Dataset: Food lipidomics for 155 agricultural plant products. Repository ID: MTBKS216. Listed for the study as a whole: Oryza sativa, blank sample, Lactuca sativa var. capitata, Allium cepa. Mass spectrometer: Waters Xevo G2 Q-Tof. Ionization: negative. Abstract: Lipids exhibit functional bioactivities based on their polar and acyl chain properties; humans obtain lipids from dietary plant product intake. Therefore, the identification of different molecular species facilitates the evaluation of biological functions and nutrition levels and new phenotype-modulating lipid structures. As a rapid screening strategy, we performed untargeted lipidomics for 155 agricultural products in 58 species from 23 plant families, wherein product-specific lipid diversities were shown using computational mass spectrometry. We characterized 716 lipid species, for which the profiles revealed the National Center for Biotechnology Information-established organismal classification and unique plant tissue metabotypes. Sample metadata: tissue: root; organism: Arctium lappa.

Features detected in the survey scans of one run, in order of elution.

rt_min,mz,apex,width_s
12.58,100.9341,2.5e2,3
12.58,763.4552,2.0e2,1
12.58,791.4081,1.8e2,1
12.59,697.4789,4.8e2,2
12.59,318.7191,1.6e2,2
12.60,124.0492,2.2e2,2
12.60,793.4361,2.2e2,1
12.60,112.9948,1.9e2,1
12.60,224.8962,1.8e2,2
12.60,754.4295,2.6e2,2
12.60,758.4637,1.5e2,6
12.61,322.7204,2.5e2,5
12.61,148.0507,1.8e2,1
12.61,734.4537,1.4e2,4
12.61,691.4307,2.7e2,2
12.63,761.4359,1.5e2,1
12.63,699.4964,2.5e2,2
12.63,106.0400,2.1e2,5
12.64,110.0390,2.0e2,1
12.64,769.4205,1.5e2,1
12.64,127.0513,2.5e2,1
12.65,124.0523,1.8e2,1
12.65,755.4311,2.0e2,2
12.66,100.9337,2.0e2,1
12.66,698.4908,1.8e2,1
12.66,756.4593,2.4e2,2
12.66,144.8766,4.3e2,2
12.66,694.4645,3.0e2,3
12.66,815.4158,3.0e2,3
12.66,320.7110,2.7e2,1
12.67,430.6284,1.9e2,3
12.67,187.9459,2.4e2,1
12.68,134.0346,2.7e2,2
12.68,691.4195,1.9e2,2
12.68,110.0343,2.6e2,1
12.68,698.4867,2.4e2,3
12.69,146.9653,3.4e2,3
12.69,142.8811,3.0e2,5
12.69,769.4279,2.8e2,1
12.70,791.4166,4.0e2,3
12.70,670.4580,3.8e2,5
12.70,756.4367,2.7e2,1
12.70,763.4526,2.3e2,2
12.71,769.4363,4.7e2,3
12.71,691.4323,3.4e2,1
12.71,187.9417,2.5e2,2
12.72,123.0513,1.7e2,3
12.73,320.7145,2.0e2,3
12.73,121.0417,1.6e2,2
12.74,697.4821,4.9e2,7
12.75,106.0421,2.6e2,2
12.75,794.4420,2.2e2,3
12.75,320.7214,2.5e2,3
12.75,318.7149,1.5e2,2
12.75,124.0522,3.0e2,2
12.75,100.9321,2.2e2,6
12.76,144.8850,2.4e2,3
12.76,756.4487,1.9e2,1
12.76,734.4582,1.4e2,1
12.76,216.9085,2.2e2,6
12.77,174.9571,3.0e2,2
12.77,157.9313,2.3e2,2
12.77,739.4571,1.7e2,3
12.77,139.0062,2.4e2,1
12.77,320.7175,2.0e2,3
12.77,324.7138,1.7e2,2
12.78,673.4788,5.0e2,5
12.78,134.0372,1.6e2,2
12.78,107.0250,1.4e2,2
12.78,691.4351,4.1e2,3
12.78,754.4102,2.4e2,1
12.79,182.8356,1.9e2,3
12.80,692.4395,2.1e2,3
12.80,134.0326,1.8e2,1
12.80,794.4255,1.6e2,2
12.81,769.4277,2.0e2,2
12.81,219.8433,1.7e2,4
12.82,221.8398,2.4e2,1
12.82,158.9772,1.8e2,4
12.82,148.0504,1.5e2,2
12.82,670.4553,2.6e2,2
12.82,120.0559,2.0e2,1
12.83,127.0542,1.7e2,2
12.84,146.9639,3.3e2,2
12.84,142.8848,1.8e2,2
12.84,144.8807,2.1e2,2
12.85,164.8360,1.4e2,4
12.85,180.9195,1.5e2,2
12.85,823.3970,1.8e2,5
12.86,322.7162,3.6e2,4
12.86,673.4726,2.7e2,4
12.86,123.0537,2.5e2,2
12.86,324.7148,2.3e2,2
12.87,320.7165,3.3e2,1
12.88,123.0572,1.7e2,4
12.89,112.9986,1.6e2,2
12.90,694.4519,4.7e2,6
12.90,146.9670,2.1e2,4
12.91,670.4448,3.0e2,2
12.91,168.0026,2.3e2,2
